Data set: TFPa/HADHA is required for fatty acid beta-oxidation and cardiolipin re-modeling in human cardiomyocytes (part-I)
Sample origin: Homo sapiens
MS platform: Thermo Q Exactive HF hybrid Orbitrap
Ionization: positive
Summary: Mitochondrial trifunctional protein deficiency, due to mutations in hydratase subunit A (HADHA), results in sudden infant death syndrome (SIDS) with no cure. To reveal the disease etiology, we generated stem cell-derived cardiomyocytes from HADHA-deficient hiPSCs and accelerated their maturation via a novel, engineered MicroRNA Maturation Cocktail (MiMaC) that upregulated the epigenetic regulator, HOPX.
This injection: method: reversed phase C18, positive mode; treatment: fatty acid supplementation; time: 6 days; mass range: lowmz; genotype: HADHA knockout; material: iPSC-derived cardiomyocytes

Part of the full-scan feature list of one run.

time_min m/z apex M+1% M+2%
6.80 165.6442 2.7e5 - -
6.80 419.3154 2.7e5 22 -
6.80 654.6031 2.7e5 - -
6.80 677.4683 2.7e5 - -
6.80 680.4804 2.4e5 - -
6.80 153.1361 2.2e5 - -
6.80 480.3958 2.2e5 - -
6.80 415.2114 2.1e5 - -
6.80 361.2736 2.1e5 - -
6.80 895.6615 2.0e5 39 -
6.80 759.2225 2.0e5 - -
6.80 764.5736 1.9e5 - -
6.80 368.2699 1.9e5 - -
6.80 154.3750 1.9e5 - -
6.80 635.4878 1.8e5 - -
6.81 214.1053 3.3e5 - -
6.82 135.0838 5.2e5 11 -
6.82 224.2008 2.0e5 - -
6.84 832.6637 1.9e6 64 17
6.84 663.4536 3.5e5 - -
6.84 792.6713 1.9e5 32 -
6.84 810.6820 9.3e5 52 -
6.84 800.6159 2.7e5 46 -
6.85 616.5638 2.2e6 39 10
6.85 806.6479 1.9e6 55 13
6.85 576.5715 1.4e6 40 -
6.85 620.5974 9.6e5 44 -
6.85 784.6655 9.1e5 60 20
6.85 666.6052 8.8e5 49 -
6.85 681.6869 6.4e5 48 9
6.85 603.5345 6.4e5 53 -
6.85 708.6507 5.3e5 54 -
6.85 659.5019 5.0e5 34 -
6.85 722.6660 4.6e5 64 -
6.85 130.1613 3.8e5 - -
6.85 602.5870 3.4e5 30 -
6.85 827.7007 3.1e5 60 -
6.85 621.5434 2.5e5 44 -
6.85 274.2741 1.9e5 - -
6.85 694.6348 1.8e5 - -
6.86 804.5880 1.9e6 48 -
6.86 642.5791 6.1e5 - -
6.88 695.7027 2.6e5 - -
6.88 130.1636 2.6e5 - -
6.88 826.5700 8.4e5 51 -
6.88 884.5282 2.3e5 44 -
6.88 142.0040 2.1e5 - -
6.90 578.5872 1.2e6 41 10
6.90 801.6859 1.2e6 64 17
6.90 665.6916 3.0e5 54 -
6.90 800.6526 2.7e5 - -
6.90 600.5692 2.6e5 - -
6.90 823.6665 2.4e5 56 -
6.90 149.0194 3.3e5 - -
6.92 648.6197 4.0e5 - -
6.92 196.1798 1.8e5 - -
6.93 733.7183 4.3e5 56 -
6.94 628.6025 8.5e5 50 12
6.94 642.5795 7.2e5 - -
6.94 664.5875 5.7e5 - -
6.94 747.7334 1.9e5 56 -
6.95 620.5975 8.1e5 47 -
6.95 198.1767 2.5e5 - -
6.96 643.5811 3.8e5 - -
6.96 785.6246 2.7e5 - -
6.96 602.5870 1.8e5 57 -
6.99 156.1131 1.1e6 - -
6.99 303.1470 2.4e5 - -
6.99 429.2401 2.2e5 - -
6.99 776.6524 1.8e5 - -
7.01 216.9227 5.2e5 - -
7.02 802.6677 2.4e5 - -
7.02 149.0172 2.6e5 - -
7.02 164.9205 2.1e5 - -
7.02 691.4181 1.9e5 44 -
7.03 279.1735 2.4e5 - -
7.04 214.0991 7.3e5 - -
7.06 131.1623 2.5e6 - -
7.07 646.5772 2.1e5 - -
7.08 130.1616 4.8e5 - -
7.08 651.5326 3.2e5 49 -
7.08 270.2295 2.0e5 - -
7.09 669.5430 2.2e6 45 11
7.09 664.5876 1.9e6 52 10
7.09 637.6358 4.2e5 - -
7.09 666.6873 3.6e5 48 -
7.09 148.3966 2.0e5 - -
7.10 694.7188 2.4e6 49 13
7.10 638.6575 1.1e6 44 -
7.10 652.6732 2.3e5 29 -
7.12 780.5881 5.1e5 - -
7.12 130.1533 1.8e5 - -
7.12 758.6059 1.0e6 60 14
7.13 802.5701 3.4e5 44 -
7.13 130.1637 2.4e5 - -
7.14 666.6393 4.9e5 39 -
7.14 695.5591 4.6e5 50 10
7.14 688.6218 3.7e5 58 -
7.14 781.5912 2.5e5 - -
7.15 131.1624 2.5e6 - -
